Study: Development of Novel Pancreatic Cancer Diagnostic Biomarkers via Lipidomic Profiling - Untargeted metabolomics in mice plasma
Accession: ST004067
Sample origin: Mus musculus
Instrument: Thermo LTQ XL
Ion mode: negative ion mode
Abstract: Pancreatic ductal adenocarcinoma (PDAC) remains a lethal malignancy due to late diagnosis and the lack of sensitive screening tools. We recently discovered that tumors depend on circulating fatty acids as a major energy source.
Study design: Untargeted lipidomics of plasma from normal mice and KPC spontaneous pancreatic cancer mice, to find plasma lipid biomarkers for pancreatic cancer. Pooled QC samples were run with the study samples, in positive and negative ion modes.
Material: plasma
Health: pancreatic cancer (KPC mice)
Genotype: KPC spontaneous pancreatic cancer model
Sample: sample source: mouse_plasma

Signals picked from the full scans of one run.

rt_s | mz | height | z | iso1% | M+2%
71 | 238.9 | 4.6e5 | - | - | -
73 | 181.0 | 2.8e5 | - | - | -
73 | 89.0 | 2.2e5 | - | - | -
74 | 225.0 | 1.9e5 | - | - | -
75 | 316.9 | 1.9e5 | - | - | -
75 | 113.0 | 1.3e6 | - | - | -
76 | 293.0 | 1.8e5 | - | - | -
76 | 157.0 | 1.4e6 | - | - | -
76 | 201.0 | 5.2e5 | - | - | -
76 | 283.0 | 1.8e5 | - | - | -
77 | 149.0 | 2.6e5 | - | - | -
77 | 277.0 | 2.6e5 | - | - | -
77 | 147.0 | 8.0e5 | - | - | -
78 | 288.9 | 1.9e5 | - | - | -
79 | 218.9 | 1.8e5 | - | - | -
79 | 420.2 | 3.1e5 | - | - | -
79 | 278.8 | 2.5e5 | - | - | -
80 | 187.0 | 2.2e6 | - | - | -
80 | 410.2 | 3.1e5 | - | - | -
80 | 92.9 | 2.8e5 | - | - | -
81 | 114.1 | 2.4e6 | - | - | -
81 | 249.1 | 3.0e6 | 1 | 13 | -
81 | 268.8 | 4.7e5 | - | - | -
82 | 172.0 | 3.4e5 | - | - | -
82 | 307.0 | 2.1e5 | - | - | -
82 | 210.8 | 2.1e5 | - | - | -
82 | 223.1 | 3.7e5 | - | - | -
82 | 189.1 | 3.5e5 | - | - | -
82 | 270.8 | 3.1e5 | - | - | -
82 | 266.8 | 2.9e5 | - | - | -
82 | 208.8 | 1.6e5 | - | - | -
83 | 150.9 | 2.8e5 | - | - | -
84 | 152.9 | 2.7e5 | - | - | -
84 | 160.8 | 1.3e6 | - | - | -
84 | 162.8 | 1.2e6 | - | - | -
84 | 164.8 | 4.2e5 | - | - | -
87 | 148.0 | 1.7e5 | - | - | -
87 | 283.1 | 3.6e5 | - | - | -
88 | 251.1 | 1.1e6 | - | - | -
88 | 217.1 | 7.0e5 | - | - | -
88 | 338.1 | 4.6e5 | - | - | -
88 | 173.1 | 4.1e5 | - | - | -
88 | 116.1 | 3.5e5 | - | - | -
88 | 203.1 | 1.9e5 | - | - | -
88 | 174.0 | 1.5e5 | - | - | -
95 | 130.1 | 9.5e5 | - | - | -
95 | 323.1 | 2.7e5 | - | - | -
95 | 265.1 | 2.4e6 | 1 | 12 | -
95 | 231.1 | 1.2e6 | 1 | 14 | -
95 | 187.1 | 7.0e5 | - | - | -
95 | 164.1 | 5.7e5 | - | - | -
95 | 188.0 | 2.9e5 | - | - | -
95 | 221.1 | 2.5e5 | - | - | -
95 | 117.0 | 1.8e5 | - | - | -
95 | 222.0 | 1.4e5 | - | - | -
96 | 299.1 | 8.0e5 | 1 | 16 | -
102 | 92.9 | 1.1e5 | - | - | -
105 | 410.2 | 1.6e6 | 1 | 21 | -
105 | 420.2 | 7.5e5 | 1 | 23 | -
105 | 412.2 | 5.0e5 | 1 | 19 | -
105 | 374.2 | 4.6e5 | 1 | 20 | -
105 | 268.8 | 1.0e5 | - | - | -
106 | 154.9 | 1.6e5 | - | - | -
106 | 156.9 | 1.1e5 | - | - | -
108 | 297.2 | 1.3e5 | - | - | -
109 | 235.2 | 6.9e4 | - | - | -
118 | 158.9 | 7.0e4 | - | - | -
123 | 293.2 | 1.1e6 | 1 | 18 | -
123 | 236.1 | 1.6e5 | - | - | -
123 | 221.2 | 1.2e5 | - | - | -
123 | 191.1 | 1.1e5 | - | - | -
123 | 329.2 | 9.6e4 | - | - | -
123 | 351.1 | 8.1e4 | - | - | -
123 | 195.8 | 6.0e4 | - | - | -
124 | 197.8 | 8.2e4 | - | - | -
132 | 390.2 | 1.7e5 | - | - | -
133 | 235.2 | 1.4e5 | - | - | -
142 | 233.9 | 1.7e5 | - | - | -
150 | 265.1 | 1.5e5 | - | - | -
150 | 166.9 | 3.9e4 | - | - | -
154 | 164.9 | 1.2e5 | - | - | -
155 | 297.2 | 2.8e5 | 1 | 15 | -
155 | 219.8 | 2.5e5 | - | - | -
155 | 221.8 | 1.7e5 | - | - | -
162 | 233.2 | 1.3e5 | - | - | -
167 | 175.0 | 1.6e5 | - | - | -
167 | 166.9 | 3.4e4 | - | - | -
168 | 103.0 | 1.3e5 | - | - | -
168 | 309.2 | 6.0e4 | - | - | -
168 | 105.0 | 4.8e4 | - | - | -
168 | 173.0 | 3.8e4 | - | - | -
170 | 239.1 | 5.6e4 | - | - | -
172 | 311.2 | 1.3e6 | 1 | 17 | 4
172 | 369.1 | 7.9e4 | - | - | -
172 | 379.2 | 7.7e4 | - | - | -
172 | 215.0 | 5.7e4 | - | - | -
172 | 353.2 | 4.3e4 | - | - | -
178 | 181.0 | 3.7e4 | - | - | -
184 | 377.2 | 2.8e5 | - | - | -
184 | 242.2 | 2.2e5 | - | - | -
